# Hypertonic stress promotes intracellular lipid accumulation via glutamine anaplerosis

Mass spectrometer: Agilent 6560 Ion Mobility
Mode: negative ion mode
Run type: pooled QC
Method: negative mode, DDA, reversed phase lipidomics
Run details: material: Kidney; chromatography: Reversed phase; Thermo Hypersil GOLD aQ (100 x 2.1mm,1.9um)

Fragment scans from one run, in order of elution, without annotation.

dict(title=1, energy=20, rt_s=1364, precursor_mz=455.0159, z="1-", mz_values=[434.9891,393.3510,393.1119,381.3727,375.0078,366.9756,353.0013,310.9933,291.0216,284.0736,241.0133,214.9942,181.0904,123.0807], intensity_values=[495,526,573,498,604,836,387,440,929,520,999,441,708,907])

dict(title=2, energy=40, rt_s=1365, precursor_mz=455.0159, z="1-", mz_values=[394.3386,336.9875,318.1672,300.9693,290.9867,269.0013,262.9917,260.9728,241.2173,230.9852,204.9907,191.9874,128.9914,116.9951], intensity_values=[289,680,999,352,995,613,561,489,176,543,453,712,388,609])

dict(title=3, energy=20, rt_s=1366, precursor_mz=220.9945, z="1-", mz_values=[213.9456,213.8439,211.8860,192.2468,188.8538,186.1497,175.0865,173.9888,165.9439,163.9080,162.8503,161.1466,157.9104,102.0494], intensity_values=[220,242,289,203,170,220,288,271,169,999,169,203,155,186])

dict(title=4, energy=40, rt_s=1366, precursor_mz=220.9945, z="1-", mz_values=[217.0385,210.8700,210.1840,204.8999,203.1073,200.0613,194.0733,189.9734,177.1999,154.0103,122.8384,122.1381,114.0846,105.0388], intensity_values=[275,226,207,225,250,620,375,299,302,312,205,350,999,823])

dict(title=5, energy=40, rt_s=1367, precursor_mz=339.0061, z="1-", mz_values=[300.0404,259.9819,248.8745,240.9859,235.0510,230.9876,228.9854,205.0291,204.9851,166.9905,144.0974,129.9384,116.9943,109.9003], intensity_values=[101,435,129,139,247,298,580,86,711,999,101,629,771,262])

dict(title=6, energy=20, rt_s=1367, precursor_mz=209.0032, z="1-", mz_values=[191.9095,188.9968,185.9790,183.8562,168.1953,160.9751,160.0188,146.9998,141.9740,141.1337,141.0900,140.9914,140.9514,122.9772], intensity_values=[78,88,45,74,37,658,37,147,98,47,999,441,56,45])

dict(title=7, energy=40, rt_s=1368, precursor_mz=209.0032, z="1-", mz_values=[198.2316,194.0539,186.0023,171.0749,136.8457,136.0251,133.0212,132.9852,131.0398,121.9269,110.8722,110.1266,106.0184,104.9497], intensity_values=[672,668,680,912,365,615,999,793,425,851,486,608,500,729])

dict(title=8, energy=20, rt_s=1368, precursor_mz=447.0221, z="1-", mz_values=[418.0478,383.7978,372.2149,347.0107,338.9950,312.9892,311.1680,306.9749,299.8715,272.9896,263.0003,220.9707,169.0858,143.0691], intensity_values=[354,586,330,407,999,475,376,511,333,779,317,737,600,509])

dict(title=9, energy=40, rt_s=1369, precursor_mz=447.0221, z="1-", mz_values=[389.1224,288.0155,284.9926,247.0034,244.9818,235.0047,223.0011,186.0224,182.9863,178.9891,147.0258,125.0633,109.0666,101.0598], intensity_values=[574,465,481,914,748,775,723,895,613,987,999,589,494,633])

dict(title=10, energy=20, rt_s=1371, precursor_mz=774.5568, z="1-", mz_values=[774.5587,772.7146,710.1334,687.5325,673.4821,530.9765,482.0088,419.2584,411.0085,405.2746,267.2285,194.9905,171.0639,114.0615], intensity_values=[884,308,283,999,370,290,271,543,303,715,276,290,343,290])

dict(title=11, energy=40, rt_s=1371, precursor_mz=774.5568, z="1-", mz_values=[756.2024,474.9846,453.9645,405.2762,297.0421,283.2668,281.2488,255.2304,252.9727,202.9875,171.0042,152.9927,140.0698,120.9889], intensity_values=[183,170,188,999,177,597,222,276,159,182,186,444,159,188])

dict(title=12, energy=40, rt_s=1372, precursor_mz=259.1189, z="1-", mz_values=[245.2406,239.9716,237.2595,219.0039,205.2285,197.2050,175.0760,164.0860,148.0259,135.9808,134.9408,103.0386,102.9989,100.1060], intensity_values=[148,50,251,360,172,47,424,64,113,90,51,64,999,59])

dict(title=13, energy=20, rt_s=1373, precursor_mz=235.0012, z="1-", mz_values=[206.1160,204.8004,197.2489,185.0508,174.8553,160.1947,157.1423,133.8670,126.9217,126.0590,115.8922,115.0717,106.8603,104.1286], intensity_values=[368,552,368,294,999,919,331,296,405,567,372,331,331,479])

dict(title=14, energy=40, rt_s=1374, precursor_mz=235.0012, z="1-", mz_values=[228.9367,219.1693,198.9175,195.9333,192.7968,185.8508,182.1771,173.8650,166.1769,144.9924,140.0570,129.1088,121.0111,117.1163], intensity_values=[220,97,56,51,79,56,51,88,139,999,92,61,131,206])

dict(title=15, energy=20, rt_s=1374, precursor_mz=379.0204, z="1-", mz_values=[318.9876,295.0168,290.9864,274.9918,257.9235,252.9832,242.9867,212.9963,207.9922,205.0138,203.0137,178.9907,149.8334,147.0246], intensity_values=[296,629,149,381,402,535,456,999,625,797,952,508,130,508])

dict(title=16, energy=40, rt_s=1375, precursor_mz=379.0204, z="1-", mz_values=[376.3080,367.2936,365.7805,355.1993,253.0991,247.0153,203.0222,191.1060,189.2279,175.1924,147.0055,121.9968,111.0933,111.0774], intensity_values=[152,184,87,115,143,90,206,92,392,257,481,999,134,387])

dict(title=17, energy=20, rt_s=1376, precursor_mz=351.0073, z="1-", mz_values=[310.9731,293.3592,290.9863,260.9806,247.0031,244.9797,195.0029,194.9860,192.8314,178.9910,145.0714,145.0497,140.9985,116.9970], intensity_values=[161,113,275,470,362,481,999,705,142,590,113,714,491,407])

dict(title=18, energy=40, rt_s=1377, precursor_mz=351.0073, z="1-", mz_values=[338.7254,331.1158,299.9260,295.2718,285.0680,276.9149,216.9872,195.9450,194.9703,170.9875,164.8952,140.9952,125.8390,114.1134], intensity_values=[68,87,56,56,56,56,544,299,99,564,56,999,56,56])

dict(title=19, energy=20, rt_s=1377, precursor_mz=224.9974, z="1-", mz_values=[215.7496,204.9875,191.0772,162.1899,158.9036,155.0187,154.9920,144.0415,142.9406,141.8152,122.1300,108.9295,105.9258,101.9442], intensity_values=[30,999,30,27,30,42,599,202,49,36,61,133,33,28])

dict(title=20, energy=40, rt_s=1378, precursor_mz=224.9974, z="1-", mz_values=[221.0675,203.9852,198.1777,195.7722,191.1155,163.9703,162.8592,150.9761,149.9313,145.0381,136.9636,118.0577,117.8727,115.1258], intensity_values=[733,745,599,599,603,599,665,665,879,736,999,543,538,798])

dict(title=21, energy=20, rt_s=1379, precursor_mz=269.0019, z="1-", mz_values=[229.9337,228.1483,189.1214,188.9996,168.0466,159.0132,155.0151,154.1323,152.9956,149.1151,148.1021,132.9898,128.0672,113.8647], intensity_values=[123,121,154,932,75,76,999,114,747,158,141,678,776,87])

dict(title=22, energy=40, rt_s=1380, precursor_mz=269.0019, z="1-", mz_values=[260.2116,239.0407,238.2083,237.9937,236.7991,229.0156,217.0383,215.1179,179.8104,165.0717,154.9884,150.1892,132.0846,112.1049], intensity_values=[123,162,108,131,146,246,153,139,154,148,999,248,115,146])

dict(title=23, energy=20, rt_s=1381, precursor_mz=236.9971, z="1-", mz_values=[229.0735,216.0197,215.2704,208.8956,208.1670,204.8004,202.1768,201.1449,198.0407,196.9951,174.8014,172.9137,132.0406,116.0715], intensity_values=[84,72,999,76,64,61,61,69,53,70,76,63,84,69])

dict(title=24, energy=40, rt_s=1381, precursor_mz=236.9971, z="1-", mz_values=[226.7641,208.8443,208.7696,193.0672,192.9899,167.0119,160.9214,158.8029,141.8442,137.0043,136.0294,134.1021,120.8609,104.0753], intensity_values=[280,134,73,164,98,999,85,173,66,98,65,74,71,155])

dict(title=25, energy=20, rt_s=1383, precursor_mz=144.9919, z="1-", mz_values=[135.8470,125.9806,121.9999,118.9471,114.0243,112.1093,108.0821,108.0352,101.0960], intensity_values=[127,144,127,158,111,999,82,230,519])

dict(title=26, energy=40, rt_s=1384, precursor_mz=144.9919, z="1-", mz_values=[139.8596,137.0479,134.9004,130.8926,129.1483,122.0536,119.1216,103.9190], intensity_values=[314,425,230,999,192,475,192,308])

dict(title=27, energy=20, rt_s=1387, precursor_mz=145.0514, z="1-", mz_values=[142.1508,133.8405,129.0614,120.0818,101.8879], intensity_values=[999,366,610,217,287])

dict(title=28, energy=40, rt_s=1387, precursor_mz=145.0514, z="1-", mz_values=[140.8398,137.1712,113.9760,106.0209,100.9181], intensity_values=[312,260,999,938,625])

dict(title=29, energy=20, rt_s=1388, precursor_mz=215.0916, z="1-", mz_values=[208.1626,195.0061,169.8950,161.9951,148.0286,148.0089,146.8144,144.1558,135.1226,134.9884,134.1504,125.0874,119.0761,116.9959], intensity_values=[68,250,53,80,73,398,45,72,46,577,57,57,47,999])

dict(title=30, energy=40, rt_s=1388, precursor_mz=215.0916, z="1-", mz_values=[213.1429,204.1693,199.8404,195.1889,180.0404,146.0193,141.9353,132.0161,130.8488,130.1736,123.8772,121.9499,108.1182,101.0055], intensity_values=[231,170,208,233,233,999,255,163,187,185,185,417,185,418])
